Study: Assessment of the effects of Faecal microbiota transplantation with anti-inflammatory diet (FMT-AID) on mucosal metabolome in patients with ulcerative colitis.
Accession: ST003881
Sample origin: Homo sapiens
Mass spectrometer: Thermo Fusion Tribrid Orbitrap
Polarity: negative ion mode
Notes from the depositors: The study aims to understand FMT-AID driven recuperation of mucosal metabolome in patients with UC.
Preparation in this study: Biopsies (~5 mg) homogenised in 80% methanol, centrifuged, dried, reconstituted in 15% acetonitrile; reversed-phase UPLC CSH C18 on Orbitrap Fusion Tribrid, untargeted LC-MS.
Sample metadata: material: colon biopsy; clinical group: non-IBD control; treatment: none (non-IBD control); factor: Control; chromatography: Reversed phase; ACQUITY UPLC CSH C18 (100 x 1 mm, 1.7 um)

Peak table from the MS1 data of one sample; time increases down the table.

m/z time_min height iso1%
142.9286 11.25 1.7e4 -
207.1028 11.25 1.3e4 -
479.2762 11.28 9.2e4 -
239.0599 11.28 6.7e4 -
119.5736 11.28 5.3e4 -
129.8841 11.28 4.1e4 -
313.0793 11.28 2.3e4 -
119.8238 11.28 1.9e4 -
478.3157 11.31 1.3e5 23
478.2696 11.31 1.1e5 -
506.2902 11.31 3.0e4 -
119.5750 11.31 2.5e4 -
576.2254 11.31 2.0e4 -
541.2904 11.31 2.0e4 -
449.7277 11.31 1.4e4 -
504.3103 11.33 2.8e5 27
431.1906 11.33 2.0e5 20
361.2158 11.33 1.7e5 16
614.2700 11.33 1.0e5 -
536.2539 11.33 7.5e4 -
563.2731 11.33 3.3e4 -
333.2208 11.33 2.7e4 -
632.2285 11.33 2.2e4 -
297.2438 11.36 1.9e5 19
616.3632 11.36 1.2e5 34
592.3246 11.36 1.0e5 -
399.2523 11.36 9.6e4 -
434.3055 11.36 8.2e4 -
534.3579 11.36 4.0e4 -
489.2862 11.36 3.2e4 -
548.4097 11.36 1.5e4 -
344.2811 11.39 2.0e5 -
514.3073 11.39 7.4e4 -
486.2997 11.42 1.9e5 25
136.8916 11.42 1.8e5 -
437.2682 11.42 1.0e5 -
135.8946 11.42 5.8e4 -
544.3181 11.42 5.1e4 -
534.2146 11.42 3.6e4 -
132.9001 11.42 2.7e4 -
327.1273 11.45 2.9e5 -
468.3101 11.45 2.6e5 21
436.3023 11.45 2.6e5 16
390.3151 11.45 2.2e5 24
409.2730 11.45 1.7e5 -
227.2017 11.45 1.7e5 -
572.2590 11.45 1.2e5 25
417.3338 11.45 9.3e4 -
494.2427 11.45 8.6e4 24
301.2064 11.45 6.9e4 -
109.0708 11.45 6.6e4 -
436.2566 11.45 6.6e4 -
521.2616 11.45 5.6e4 25
622.3350 11.45 5.1e4 32
301.2308 11.45 3.8e4 -
590.2176 11.45 3.8e4 -
436.2437 11.45 3.6e4 -
109.0720 11.45 3.6e4 -
566.2415 11.45 3.5e4 -
499.2791 11.45 3.5e4 -
263.1656 11.45 2.3e4 -
584.2147 11.45 2.0e4 -
355.1588 11.45 1.5e4 -
344.0762 11.45 1.5e4 -
257.2277 11.48 2.6e5 17
478.3303 11.48 2.6e5 23
128.9496 11.48 1.6e5 -
534.2821 11.48 1.5e5 -
596.3940 11.48 1.4e5 26
516.3464 11.48 8.4e4 26
337.1944 11.48 7.1e4 -
437.1921 11.48 5.4e4 -
660.3505 11.48 5.3e4 -
566.2201 11.48 5.1e4 -
173.4681 11.48 5.0e4 -
449.1492 11.48 4.9e4 -
325.2175 11.48 4.7e4 -
65.8180 11.48 4.4e4 -
582.3340 11.48 3.9e4 -
375.1330 11.48 3.8e4 -
75.3041 11.48 2.7e4 -
116.9307 11.48 2.6e4 -
520.2460 11.48 2.6e4 -
427.1797 11.48 2.5e4 -
325.2750 11.48 2.0e4 -
437.2384 11.48 2.0e4 -
488.1526 11.48 1.8e4 -
451.1440 11.48 1.6e4 -
576.2013 11.48 1.6e4 -
640.2469 11.48 1.5e4 -
397.2064 11.48 1.4e4 -
546.3165 11.48 1.4e4 -
353.2009 11.48 1.4e4 -
381.3379 11.48 1.4e4 -
375.2757 11.51 2.3e5 -
377.1431 11.51 1.3e5 -
365.2468 11.51 1.3e5 -
367.2437 11.51 4.1e4 -
415.2625 11.51 3.3e4 -
431.1770 11.51 2.5e4 -
115.9250 11.51 2.0e4 -
285.2436 11.51 1.8e4 -
417.3012 11.51 1.7e4 -
430.1465 11.51 1.6e4 -
429.1958 11.51 1.4e4 -
392.2929 11.51 1.3e4 -
317.2124 11.51 1.2e4 -
169.0868 11.51 1.2e4 -
594.3397 11.54 1.4e5 -
337.3116 11.54 9.4e4 21
516.3234 11.54 9.0e4 -
425.2918 11.54 8.9e4 -
789.2260 11.54 6.4e4 36
572.2977 11.54 5.6e4 -
345.2051 11.54 5.0e4 -
466.3302 11.54 4.6e4 -
425.1484 11.54 3.4e4 -
612.2985 11.54 3.1e4 -
395.2421 11.54 2.8e4 -
339.2154 11.54 2.7e4 -
518.3201 11.54 2.3e4 -
546.3940 11.54 1.9e4 -
747.5198 11.54 1.7e4 -
371.2809 11.54 1.6e4 -
250.1450 11.54 1.5e4 -
506.2871 11.57 2.9e5 24
538.2251 11.57 8.5e4 -
576.3290 11.57 3.9e4 -
406.1459 11.57 3.1e4 -
703.2797 11.57 2.6e4 -
483.2739 11.57 1.6e4 -
667.4742 11.57 1.4e4 -
530.3250 11.60 3.0e4 -
370.2968 11.63 1.9e5 19
580.3630 11.63 1.4e5 29
598.2748 11.63 1.3e5 29
636.3506 11.63 8.5e4 -
558.3338 11.63 6.2e4 -
369.1744 11.63 4.6e4 -
115.5747 11.63 3.7e4 -
269.2489 11.63 3.3e4 -
360.2680 11.63 3.1e4 -
616.2333 11.63 2.8e4 -
217.9524 11.63 2.0e4 -
462.3187 11.66 1.3e5 23
443.2481 11.66 1.1e5 18
520.2580 11.66 9.9e4 -
592.2577 11.66 8.1e4 27
462.2757 11.66 6.4e4 -
410.3283 11.66 4.7e4 24
462.3300 11.66 3.5e4 -
522.2548 11.66 3.3e4 -
547.2767 11.66 3.3e4 -
610.2306 11.66 3.2e4 -
660.2453 11.66 2.4e4 -
546.2616 11.66 2.4e4 -
525.2945 11.66 2.2e4 -
115.5760 11.66 2.1e4 -
588.2455 11.66 1.8e4 -
492.3101 11.68 2.0e5 24
494.3259 11.68 1.0e5 22
489.2537 11.68 1.9e4 -
450.2718 11.68 1.6e4 -
602.2181 11.68 1.4e4 -
353.1431 11.71 1.9e5 -
580.2357 11.71 1.3e5 33
695.4291 11.71 1.1e5 -
805.2210 11.71 1.0e5 39
115.9231 11.71 6.9e4 -
616.2852 11.71 5.2e4 -
117.9359 11.71 5.0e4 -
538.2687 11.71 4.5e4 -
719.2745 11.71 4.4e4 -
610.2682 11.71 3.3e4 -
440.1511 11.71 3.1e4 -
736.2645 11.71 2.3e4 -
565.2879 11.71 1.7e4 -
540.2654 11.71 1.5e4 -
309.1749 11.71 1.5e4 -
307.2646 11.74 2.5e5 18
401.1487 11.74 7.8e4 18
383.1757 11.74 6.4e4 -
313.1648 11.74 3.5e4 -
535.3106 11.74 3.2e4 34
451.1637 11.74 3.0e4 -
321.2051 11.74 2.9e4 -
467.2478 11.74 2.9e4 -
538.3523 11.74 2.7e4 -
130.9470 11.74 2.7e4 -
429.1955 11.74 2.6e4 -
564.3312 11.74 2.3e4 -
398.1407 11.74 2.3e4 -
473.2487 11.74 2.0e4 -
499.3109 11.74 1.9e4 -
367.1980 11.74 1.9e4 -
498.2901 11.74 1.4e4 -
595.2902 11.74 1.3e4 -
365.2468 11.77 1.0e5 25
132.9423 11.77 9.2e4 -
524.2999 11.77 9.0e4 -
382.1458 11.77 8.5e4 -
375.2757 11.77 8.1e4 -
146.9232 11.77 7.9e4 -
599.3212 11.77 5.7e4 32
341.1795 11.77 4.4e4 -
353.3066 11.77 3.8e4 -
407.1897 11.77 3.8e4 -
481.3006 11.77 3.4e4 -
522.2846 11.77 3.2e4 -
155.0016 11.77 2.6e4 -
115.9246 11.77 2.1e4 -
436.1930 11.77 1.9e4 -
102.9378 11.77 1.8e4 -
515.3051 11.77 1.6e4 -
526.2488 11.77 1.4e4 -
150.9343 11.77 1.2e4 -
453.2323 11.80 2.0e5 27
254.6231 11.80 1.5e5 28
98.9391 11.80 1.4e5 -
455.2479 11.80 1.0e5 -
622.4098 11.80 1.0e5 35
620.3553 11.80 8.9e4 30
542.3388 11.80 7.6e4 24
518.2870 11.80 5.7e4 26
788.5462 11.80 4.6e4 54
493.2247 11.80 4.0e4 -
495.2794 11.80 3.1e4 -
393.1723 11.80 2.8e4 -
619.2901 11.80 2.6e4 -
423.1853 11.80 2.3e4 -
365.1409 11.80 2.2e4 -
134.9216 11.80 2.1e4 -
437.2227 11.80 1.9e4 -
638.3144 11.80 1.7e4 -
610.3263 11.80 1.7e4 -
833.5200 11.80 1.7e4 -
621.4383 11.80 1.5e4 -
229.0541 11.80 1.4e4 -
835.5362 11.80 1.4e4 -
313.1760 11.80 1.3e4 -
511.2737 11.80 1.3e4 -
391.2625 11.83 2.3e5 21
133.9234 11.83 9.7e4 -
146.9612 11.83 8.3e4 -
102.9319 11.83 7.3e4 -
100.9348 11.83 5.1e4 -
322.8871 11.83 4.4e4 -
379.1566 11.83 3.8e4 -
327.1639 11.83 3.3e4 -
597.3056 11.83 3.3e4 39
372.1170 11.83 3.1e4 -
372.9019 11.83 3.0e4 -
512.2695 11.83 2.5e4 -
328.8899 11.83 2.5e4 -
484.2379 11.83 2.3e4 -
339.1639 11.83 2.2e4 -
288.6169 11.83 2.2e4 -
480.3448 11.83 1.9e4 -
392.2083 11.83 1.4e4 -
104.9289 11.83 1.2e4 -
117.9188 11.86 2.2e5 -
146.9232 11.86 9.7e4 -
532.3028 11.86 5.9e4 -
102.9334 11.86 4.4e4 -
110.9757 11.86 4.2e4 -
178.9488 11.86 4.0e4 -
148.9186 11.86 3.4e4 -
288.9368 11.86 2.5e4 -
440.8896 11.86 2.3e4 -
514.2854 11.86 1.8e4 -
319.2282 11.86 1.8e4 -
324.8828 11.86 1.6e4 -
278.8750 11.86 1.3e4 -
334.9068 11.86 1.3e4 -
510.2537 11.89 1.7e5 28
172.9913 11.89 1.1e5 -
117.9247 11.89 6.6e4 -
260.9023 11.89 5.2e4 -
148.9388 11.89 3.0e4 -
100.9353 11.89 3.0e4 -
390.8747 11.89 2.4e4 -
279.1968 11.89 2.2e4 -
525.3041 11.89 1.8e4 -
564.2410 11.89 1.6e4 -
367.1588 11.89 1.5e4 -
325.1482 11.89 1.3e4 -
114.9341 11.92 2.1e5 -
160.9765 11.92 8.0e4 -
304.9143 11.92 6.2e4 -
198.9315 11.92 5.0e4 -
284.8779 11.92 3.6e4 -
534.3572 11.92 3.3e4 -
446.9064 11.92 2.9e4 -
182.8999 11.92 2.4e4 -
266.9193 11.92 1.8e4 -
174.9515 11.92 1.3e4 -
244.9856 11.92 1.3e4 -
162.9822 11.92 1.3e4 -
158.8922 11.92 1.2e4 -
294.8855 11.92 1.2e4 -
132.9817 11.92 1.2e4 -
192.9288 11.94 1.9e5 -
260.9165 11.94 7.2e4 -
194.9242 11.94 7.0e4 -
328.9041 11.94 6.0e4 -
136.8942 11.94 2.1e4 -
257.0491 11.94 1.9e4 -
345.1018 11.94 1.8e4 -
136.9321 11.94 1.6e4 -
458.8617 11.94 1.5e4 -
344.1573 11.94 1.5e4 -
524.2795 11.94 1.5e4 -
97.9312 11.94 1.4e4 -
246.9919 11.94 1.3e4 -
311.2231 11.94 1.3e4 -
300.8518 11.94 1.2e4 -
170.8331 11.97 2.2e5 -
168.8361 11.97 1.4e5 -
310.9313 11.97 1.3e5 -
172.8301 11.97 9.8e4 -
191.9187 11.97 8.0e4 -
174.8289 11.97 3.9e4 -
528.2643 11.97 3.8e4 -
207.0121 11.97 3.0e4 -
396.8915 11.97 2.8e4 -
136.8719 11.97 2.7e4 -
172.8318 11.97 2.4e4 -
214.0485 11.97 2.2e4 -
176.9602 11.97 2.1e4 -
134.8750 11.97 2.1e4 -
159.9467 11.97 2.0e4 -
608.3191 11.97 1.9e4 -
209.9190 11.97 1.8e4 -
171.9468 11.97 1.8e4 -
426.2268 11.97 1.5e4 -
183.8560 11.97 1.4e4 -
174.8272 11.97 1.4e4 -
201.8590 11.97 1.4e4 -
317.0704 11.97 1.3e4 -
259.8724 11.97 1.3e4 -
134.8968 11.97 1.2e4 -
191.9462 12.00 1.3e5 -
189.9314 12.00 4.2e4 -
259.9339 12.00 3.3e4 -
130.9292 12.00 3.0e4 -
159.9792 12.00 3.0e4 -
262.9120 12.00 3.0e4 -
188.9027 12.00 2.9e4 -
330.8996 12.00 2.5e4 -
216.9219 12.00 1.9e4 -
344.0067 12.00 1.9e4 -
203.0019 12.00 1.9e4 -
318.8754 12.00 1.8e4 -
520.2677 12.00 1.5e4 -
215.9218 12.03 2.0e5 -
200.8588 12.03 6.4e4 -
124.8944 12.03 3.5e4 -
230.8695 12.03 2.5e4 -
249.8436 12.03 2.4e4 -
219.8328 12.03 2.3e4 -
270.8622 12.03 1.7e4 -
98.9489 12.03 1.7e4 -
216.8803 12.03 1.7e4 -
174.9599 12.03 1.5e4 -
126.8899 12.03 1.4e4 -
162.8421 12.03 1.2e4 -
185.9111 12.06 6.4e4 -
208.9215 12.06 5.3e4 -
291.7860 12.06 4.2e4 -
345.0191 12.06 3.4e4 -
293.7831 12.06 3.4e4 -
161.9135 12.06 3.1e4 -
243.0334 12.06 2.8e4 -
137.8917 12.06 2.7e4 -
169.0141 12.06 2.3e4 -
530.3024 12.06 2.2e4 -
243.8995 12.06 2.2e4 -
237.9243 12.06 2.1e4 -
229.8926 12.06 1.9e4 -
145.9415 12.06 1.8e4 -
175.9685 12.06 1.8e4 -
197.0091 12.06 1.6e4 -
209.9490 12.06 1.5e4 -
514.8938 12.06 1.3e4 -
99.9257 12.09 3.0e5 -
136.8915 12.09 2.5e5 -
173.9261 12.09 2.4e5 -
153.8684 12.09 2.2e5 -
129.9362 12.09 2.1e5 -
269.8380 12.09 1.6e5 -
271.8351 12.09 1.6e5 -
155.8655 12.09 1.4e5 -
118.9267 12.09 1.2e5 -
145.9234 12.09 9.5e4 -
135.8946 12.09 8.9e4 -
199.8510 12.09 4.5e4 -
132.9000 12.09 4.2e4 -
131.9155 12.09 3.7e4 -
343.8650 12.09 2.9e4 -
315.9748 12.09 2.2e4 -
